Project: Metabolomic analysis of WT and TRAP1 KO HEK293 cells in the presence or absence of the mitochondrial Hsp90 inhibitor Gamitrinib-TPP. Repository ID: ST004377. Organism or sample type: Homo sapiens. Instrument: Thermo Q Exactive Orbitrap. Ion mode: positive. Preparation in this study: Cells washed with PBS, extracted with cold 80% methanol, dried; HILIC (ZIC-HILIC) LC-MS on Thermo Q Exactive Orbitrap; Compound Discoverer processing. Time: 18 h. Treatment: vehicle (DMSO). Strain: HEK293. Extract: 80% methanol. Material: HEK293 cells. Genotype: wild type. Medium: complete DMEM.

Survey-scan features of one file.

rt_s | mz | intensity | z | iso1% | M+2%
523 | 121.086 | 1.9e4 | - | - | -
523 | 599.088 | 1.9e4 | - | - | -
524 | 130.050 | 2.4e5 | 1 | 7 | -
524 | 189.988 | 1.4e5 | - | - | -
524 | 396.125 | 1.0e5 | 1 | 27 | -
524 | 627.087 | 9.4e4 | 1 | 22 | -
524 | 294.093 | 8.3e4 | 1 | 24 | 22
524 | 269.044 | 7.2e4 | - | - | -
524 | 152.071 | 6.2e4 | - | - | -
524 | 310.071 | 3.5e4 | - | - | -
524 | 214.056 | 2.0e4 | - | - | -
526 | 253.067 | 1.2e5 | 1 | 12 | -
526 | 190.107 | 5.5e4 | - | - | -
526 | 341.083 | 4.4e4 | - | - | -
526 | 432.086 | 4.3e4 | - | - | -
526 | 382.109 | 3.8e4 | - | - | -
526 | 547.149 | 3.3e4 | - | - | -
526 | 778.111 | 2.9e4 | - | - | -
526 | 116.054 | 2.5e4 | - | - | -
526 | 216.044 | 2.5e4 | - | - | -
526 | 282.120 | 2.2e4 | - | - | -
526 | 193.058 | 2.1e4 | - | - | -
526 | 112.087 | 2.0e4 | - | - | -
527 | 262.128 | 5.3e4 | - | - | -
527 | 239.106 | 5.3e4 | - | - | -
527 | 492.037 | 3.3e4 | - | - | -
527 | 583.110 | 2.4e4 | - | - | -
527 | 141.091 | 2.0e4 | - | - | -
528 | 203.139 | 1.2e5 | - | - | -
528 | 158.092 | 1.2e5 | - | - | -
528 | 344.070 | 8.4e4 | 1 | 22 | -
528 | 319.030 | 3.6e4 | - | - | -
528 | 371.067 | 2.7e4 | - | - | -
528 | 164.107 | 2.2e4 | - | - | -
528 | 387.044 | 1.9e4 | - | - | -
528 | 454.067 | 1.9e4 | - | - | -
529 | 334.093 | 1.5e5 | - | - | -
529 | 360.048 | 6.1e4 | - | - | -
529 | 349.085 | 2.4e4 | - | - | -
529 | 133.032 | 2.2e4 | - | - | -
531 | 291.026 | 5.0e4 | - | - | -
531 | 385.046 | 3.7e4 | - | - | -
531 | 249.016 | 2.2e4 | - | - | -
531 | 401.023 | 2.2e4 | - | - | -
531 | 274.965 | 2.1e4 | - | - | -
531 | 347.020 | 2.0e4 | - | - | -
531 | 271.990 | 1.9e4 | - | - | -
531 | 161.092 | 1.8e4 | - | - | -
532 | 275.049 | 5.5e4 | - | - | -
532 | 332.002 | 2.8e4 | - | - | -
532 | 207.088 | 2.0e4 | - | - | -
533 | 256.017 | 9.2e4 | - | - | -
533 | 316.025 | 7.3e4 | 1 | 17 | 21
533 | 214.006 | 5.1e4 | - | - | -
533 | 356.075 | 4.7e4 | - | - | -
533 | 294.043 | 4.4e4 | - | - | -
533 | 279.978 | 3.7e4 | - | - | -
533 | 231.972 | 3.5e4 | - | - | -
533 | 211.970 | 3.1e4 | - | - | -
535 | 195.996 | 8.6e4 | - | - | -
535 | 398.028 | 2.2e4 | - | - | -
535 | 321.054 | 2.1e4 | - | - | -
535 | 86.024 | 2.0e4 | - | - | -
535 | 343.049 | 2.0e4 | - | - | -
536 | 246.181 | 5.0e4 | - | - | -
536 | 164.930 | 2.0e4 | - | - | -
536 | 227.043 | 2.0e4 | - | - | -
537 | 211.069 | 2.7e5 | 1 | 9 | -
537 | 229.155 | 9.2e4 | 1 | 16 | -
537 | 172.061 | 2.7e4 | - | - | -
539 | 189.087 | 2.1e5 | 1 | 8 | -
539 | 208.025 | 4.4e4 | - | - | -
539 | 207.028 | 3.2e4 | - | - | -
539 | 187.144 | 2.5e4 | - | - | -
539 | 237.979 | 2.0e4 | - | - | -
539 | 189.970 | 2.0e4 | - | - | -
539 | 309.138 | 1.9e4 | - | - | -
539 | 162.076 | 1.8e4 | - | - | -
540 | 344.983 | 4.0e4 | - | - | -
540 | 196.097 | 2.8e4 | - | - | -
540 | 184.920 | 2.6e4 | - | - | -
540 | 89.107 | 2.4e4 | - | - | -
540 | 150.113 | 2.2e4 | - | - | -
540 | 160.108 | 2.1e4 | - | - | -
541 | 329.007 | 1.2e5 | - | - | -
541 | 182.048 | 9.6e4 | - | - | -
541 | 179.994 | 3.4e4 | - | - | -
541 | 126.022 | 2.4e4 | - | - | -
541 | 364.016 | 2.3e4 | - | - | -
541 | 272.186 | 2.0e4 | - | - | -
541 | 226.012 | 1.9e4 | - | - | -
542 | 182.032 | 1.4e5 | - | - | -
542 | 274.027 | 5.1e4 | - | - | -
542 | 301.021 | 2.6e4 | - | - | -
542 | 302.974 | 2.2e4 | - | - | -
542 | 354.285 | 2.0e4 | - | - | -
542 | 118.123 | 1.9e4 | - | - | -
544 | 189.123 | 5.7e4 | - | - | -
544 | 185.059 | 5.1e4 | - | - | -
544 | 248.005 | 3.9e4 | - | - | -
544 | 274.015 | 3.9e4 | - | - | -
544 | 240.065 | 3.4e4 | - | - | -
544 | 162.097 | 3.4e4 | - | - | -
544 | 249.983 | 3.1e4 | - | - | -
544 | 164.128 | 2.8e4 | - | - | -
544 | 220.971 | 2.4e4 | - | - | -
544 | 265.059 | 2.2e4 | - | - | -
544 | 264.062 | 2.2e4 | - | - | -
544 | 165.044 | 2.1e4 | - | - | -
544 | 165.001 | 1.8e4 | - | - | -
545 | 124.024 | 1.4e5 | - | - | -
545 | 252.033 | 1.1e5 | - | - | -
545 | 285.043 | 6.7e4 | - | - | -
545 | 233.051 | 6.2e4 | - | - | -
545 | 202.056 | 5.7e4 | - | - | -
545 | 304.087 | 3.8e4 | - | - | -
545 | 304.008 | 3.5e4 | - | - | -
545 | 230.051 | 3.4e4 | - | - | -
545 | 113.071 | 3.3e4 | - | - | -
545 | 288.030 | 3.2e4 | - | - | -
545 | 268.010 | 2.9e4 | - | - | -
545 | 131.118 | 2.6e4 | - | - | -
545 | 323.040 | 2.5e4 | - | - | -
545 | 166.048 | 2.4e4 | - | - | -
545 | 350.093 | 2.4e4 | - | - | -
545 | 392.287 | 2.2e4 | - | - | -
545 | 263.031 | 2.2e4 | - | - | -
545 | 148.060 | 2.0e4 | - | - | -
545 | 297.989 | 2.0e4 | - | - | -
546 | 140.002 | 1.9e5 | - | - | -
546 | 184.045 | 1.2e5 | - | - | -
546 | 223.058 | 1.0e5 | - | - | -
546 | 129.139 | 6.4e4 | - | - | -
546 | 155.118 | 6.1e4 | - | - | -
546 | 185.021 | 5.5e4 | - | - | -
546 | 176.139 | 5.4e4 | - | - | -
546 | 232.017 | 4.9e4 | - | - | -
546 | 366.071 | 3.0e4 | - | - | -
546 | 158.118 | 2.9e4 | - | - | -
546 | 355.042 | 2.8e4 | - | - | -
546 | 168.123 | 2.8e4 | - | - | -
546 | 223.009 | 2.8e4 | - | - | -
546 | 169.097 | 2.3e4 | - | - | -
546 | 167.101 | 2.2e4 | - | - | -
546 | 226.085 | 2.0e4 | - | - | -
547 | 163.110 | 2.3e5 | - | - | -
547 | 199.039 | 1.8e5 | - | - | -
547 | 302.121 | 1.6e5 | 1 | 15 | -
547 | 182.089 | 8.2e4 | - | - | -
547 | 279.039 | 5.3e4 | - | - | -
547 | 384.113 | 5.0e4 | - | - | -
547 | 339.065 | 4.9e4 | - | - | -
547 | 264.072 | 4.0e4 | - | - | -
547 | 188.070 | 3.3e4 | - | - | -
547 | 268.060 | 3.0e4 | - | - | -
547 | 482.094 | 3.0e4 | - | - | -
547 | 334.036 | 2.5e4 | - | - | -
547 | 367.046 | 2.4e4 | - | - | -
547 | 159.065 | 2.2e4 | - | - | -
547 | 84.057 | 2.2e4 | - | - | -
547 | 109.076 | 2.1e4 | - | - | -
547 | 228.232 | 2.1e4 | - | - | -
547 | 455.088 | 1.9e4 | - | - | -
549 | 207.078 | 1.4e5 | - | - | -
549 | 263.061 | 1.4e5 | - | - | -
549 | 182.073 | 1.0e5 | - | - | -
549 | 198.209 | 9.1e4 | - | - | -
549 | 203.053 | 6.9e4 | - | - | -
549 | 373.085 | 6.6e4 | - | - | -
549 | 361.059 | 5.7e4 | - | - | -
549 | 79.990 | 5.1e4 | - | - | -
549 | 389.062 | 3.9e4 | - | - | -
549 | 227.064 | 3.7e4 | - | - | -
549 | 198.168 | 3.7e4 | - | - | -
549 | 180.044 | 3.3e4 | - | - | -
549 | 576.141 | 3.1e4 | - | - | -
549 | 200.068 | 3.1e4 | - | - | -
549 | 351.104 | 2.9e4 | - | - | -
549 | 264.001 | 2.9e4 | - | - | -
549 | 310.176 | 2.5e4 | - | - | -
549 | 98.975 | 2.4e4 | - | - | -
549 | 350.013 | 2.2e4 | - | - | -
549 | 309.037 | 2.1e4 | - | - | -
550 | 123.044 | 2.7e5 | 1 | 12 | -
550 | 223.108 | 1.4e5 | - | - | -
550 | 207.998 | 1.2e5 | - | - | -
550 | 250.051 | 1.0e5 | - | - | -
550 | 162.101 | 8.4e4 | - | - | -
550 | 320.065 | 7.0e4 | - | - | -
550 | 280.049 | 5.9e4 | - | - | -
550 | 367.150 | 5.3e4 | - | - | -
550 | 367.081 | 5.1e4 | - | - | -
550 | 199.180 | 4.9e4 | - | - | -
550 | 168.099 | 4.5e4 | - | - | -
550 | 311.022 | 4.0e4 | - | - | -
550 | 466.117 | 3.8e4 | - | - | -
550 | 142.035 | 3.2e4 | - | - | -
550 | 554.159 | 2.9e4 | - | - | -
550 | 277.002 | 2.9e4 | - | - | -
550 | 137.060 | 2.5e4 | - | - | -
